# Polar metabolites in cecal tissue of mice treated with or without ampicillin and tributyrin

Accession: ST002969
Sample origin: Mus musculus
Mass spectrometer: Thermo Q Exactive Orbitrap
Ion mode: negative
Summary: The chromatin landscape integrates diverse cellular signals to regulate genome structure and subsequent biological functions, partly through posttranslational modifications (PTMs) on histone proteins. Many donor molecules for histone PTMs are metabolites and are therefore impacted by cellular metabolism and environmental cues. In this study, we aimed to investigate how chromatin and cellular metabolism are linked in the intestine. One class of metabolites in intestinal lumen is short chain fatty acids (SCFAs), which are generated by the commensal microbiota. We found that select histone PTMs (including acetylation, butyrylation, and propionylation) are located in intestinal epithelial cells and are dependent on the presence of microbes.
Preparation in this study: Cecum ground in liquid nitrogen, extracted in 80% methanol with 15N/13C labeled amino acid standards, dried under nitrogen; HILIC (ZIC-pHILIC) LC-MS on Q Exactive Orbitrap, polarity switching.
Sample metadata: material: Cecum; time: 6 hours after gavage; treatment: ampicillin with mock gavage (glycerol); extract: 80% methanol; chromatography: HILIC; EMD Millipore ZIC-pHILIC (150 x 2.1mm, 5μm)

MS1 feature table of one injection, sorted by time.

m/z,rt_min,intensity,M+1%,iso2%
66.010,0.07,2.1e5,-,-
69.009,0.07,1.4e5,-,-
72.975,0.14,2.2e5,-,-
60.977,0.17,1.9e5,-,-
68.014,0.20,3.4e5,-,-
66.010,0.20,2.1e5,-,-
69.009,0.20,1.6e5,-,-
93.009,0.20,1.1e5,-,-
173.083,0.20,9.0e4,-,-
173.047,0.20,4.6e4,-,-
61.009,0.24,1.8e5,-,-
122.025,0.27,4.4e4,-,-
60.931,0.27,3.8e4,-,-
60.978,0.30,1.6e5,-,-
146.072,0.30,6.0e4,-,-
133.052,0.34,2.5e5,-,-
131.036,0.34,1.7e5,-,-
163.062,0.34,1.3e5,-,-
121.041,0.34,7.4e4,-,-
144.057,0.34,7.1e4,-,-
172.063,0.34,6.0e4,-,-
108.040,0.34,5.8e4,-,-
161.083,0.34,5.7e4,-,-
198.078,0.34,5.7e4,-,-
61.008,0.37,2.0e5,-,-
61.054,0.40,3.7e4,-,-
60.977,0.47,1.8e5,-,-
61.011,0.47,5.3e4,-,-
61.024,0.50,4.1e4,-,-
172.098,0.50,3.4e4,-,-
72.981,0.53,2.1e5,-,-
149.994,0.53,7.2e4,-,-
135.051,0.53,4.0e4,-,-
61.008,0.57,1.8e5,-,-
108.040,0.60,3.4e4,-,-
72.984,0.63,2.0e5,-,-
93.009,0.63,5.1e4,-,-
60.931,0.63,4.8e4,-,-
60.962,0.63,4.5e4,-,-
91.030,0.73,2.7e5,-,-
131.036,0.73,1.4e5,-,-
122.036,0.73,9.9e4,-,-
146.072,0.73,6.2e4,-,-
144.057,0.73,4.9e4,-,-
97.004,0.73,4.5e4,-,-
198.078,0.73,4.4e4,-,-
177.078,0.73,4.3e4,-,-
104.026,0.73,4.2e4,-,-
119.061,0.73,3.7e4,-,-
152.046,0.73,3.6e4,-,-
108.057,0.80,1.0e5,-,-
93.009,0.80,6.9e4,-,-
72.993,0.80,5.4e4,-,-
67.030,0.80,4.4e4,-,-
107.038,0.80,4.2e4,-,-
61.024,0.80,4.1e4,-,-
140.047,0.80,3.7e4,-,-
108.040,0.80,3.5e4,-,-
213.089,0.80,3.4e4,-,-
60.962,0.83,3.7e4,-,-
60.978,0.90,1.5e5,-,-
72.987,0.93,2.0e5,-,-
111.009,0.96,4.4e4,-,-
61.008,1.00,1.6e5,-,-
128.010,1.03,2.8e5,-,-
117.929,1.03,1.5e5,-,-
152.046,1.03,4.6e4,-,-
61.024,1.03,4.2e4,-,-
213.089,1.03,3.7e4,-,-
72.989,1.06,1.8e5,-,-
61.008,1.10,1.7e5,-,-
132.057,1.13,3.6e5,-,-
66.010,1.13,1.9e5,-,-
69.009,1.13,1.6e5,-,-
131.036,1.13,1.4e5,-,-
105.046,1.13,1.2e5,-,-
59.985,1.13,1.1e5,-,-
122.036,1.13,1.0e5,-,-
134.072,1.13,8.9e4,-,-
93.009,1.13,7.8e4,-,-
173.083,1.13,7.0e4,-,-
135.068,1.13,6.1e4,-,-
129.056,1.13,5.6e4,-,-
67.030,1.13,5.5e4,-,-
172.063,1.13,5.2e4,-,-
162.067,1.13,5.1e4,-,-
135.031,1.13,4.2e4,-,-
173.047,1.13,4.2e4,-,-
162.078,1.13,4.1e4,-,-
116.025,1.13,4.0e4,-,-
84.020,1.13,3.8e4,-,-
104.026,1.13,3.8e4,-,-
189.078,1.13,3.8e4,-,-
161.083,1.13,3.7e4,-,-
94.030,1.13,3.5e4,-,-
160.052,1.13,3.5e4,-,-
116.035,1.13,3.5e4,-,-
139.051,1.13,3.4e4,-,-
72.990,1.16,1.9e5,-,-
107.038,1.16,5.5e4,-,-
